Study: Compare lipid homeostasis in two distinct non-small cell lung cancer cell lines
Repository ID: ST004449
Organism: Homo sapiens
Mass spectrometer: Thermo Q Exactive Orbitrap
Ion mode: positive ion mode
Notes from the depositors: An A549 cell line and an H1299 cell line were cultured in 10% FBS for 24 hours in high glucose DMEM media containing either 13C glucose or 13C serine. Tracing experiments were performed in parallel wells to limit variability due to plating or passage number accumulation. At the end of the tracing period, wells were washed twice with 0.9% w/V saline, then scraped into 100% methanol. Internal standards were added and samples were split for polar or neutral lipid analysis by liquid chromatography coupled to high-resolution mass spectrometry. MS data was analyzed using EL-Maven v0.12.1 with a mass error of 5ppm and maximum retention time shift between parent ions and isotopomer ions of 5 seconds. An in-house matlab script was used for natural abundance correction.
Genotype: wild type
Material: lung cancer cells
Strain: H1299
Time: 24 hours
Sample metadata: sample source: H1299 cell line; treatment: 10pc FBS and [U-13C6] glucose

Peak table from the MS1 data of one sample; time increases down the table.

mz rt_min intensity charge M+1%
1156.7404 11.06 5.3e5 1 60
1165.7625 11.06 4.0e5 1 52
1176.7987 11.06 3.7e5 1 71
1198.7807 11.06 3.4e5 1 63
874.6659 11.07 1.1e6 1 32
1175.7040 11.07 7.1e5 1 73
865.6448 11.07 5.7e5 1 52
1178.7222 11.07 4.7e5 1 57
579.3496 11.07 3.4e5 2 61
849.5076 11.09 4.5e5 1 52
867.5177 11.09 4.2e5 1 53
890.5641 11.09 4.0e5 - -
889.5001 11.11 8.1e5 1 51
895.5201 11.11 4.3e5 1 45
822.5165 11.15 1.4e6 1 43
817.5614 11.15 3.5e5 1 45
800.5344 11.15 7.1e5 1 41
844.4981 11.15 3.4e5 1 50
673.5287 11.16 7.0e5 1 42
725.5133 11.25 2.8e6 1 40
747.4953 11.25 8.0e5 1 41
934.6419 11.28 8.6e5 1 58
566.4548 11.31 7.4e5 1 31
734.4997 11.33 1.8e6 1 38
729.5442 11.33 8.1e5 1 38
712.5177 11.33 6.5e5 1 38
756.4816 11.33 4.4e5 1 40
776.5808 11.34 7.9e5 1 46
779.5908 11.34 6.7e5 1 48
661.5285 11.38 4.6e5 1 42
719.5707 11.39 3.0e5 1 41
592.4706 11.41 3.1e5 1 35
844.5797 11.48 4.2e5 1 50
562.5316 11.49 1.2e6 1 55
564.5383 11.49 1.1e6 1 45
560.5249 11.49 9.5e5 - -
838.5601 11.49 7.3e5 1 48
561.5282 11.49 6.5e5 - -
558.5182 11.49 5.9e5 - -
821.5333 11.49 5.6e5 1 53
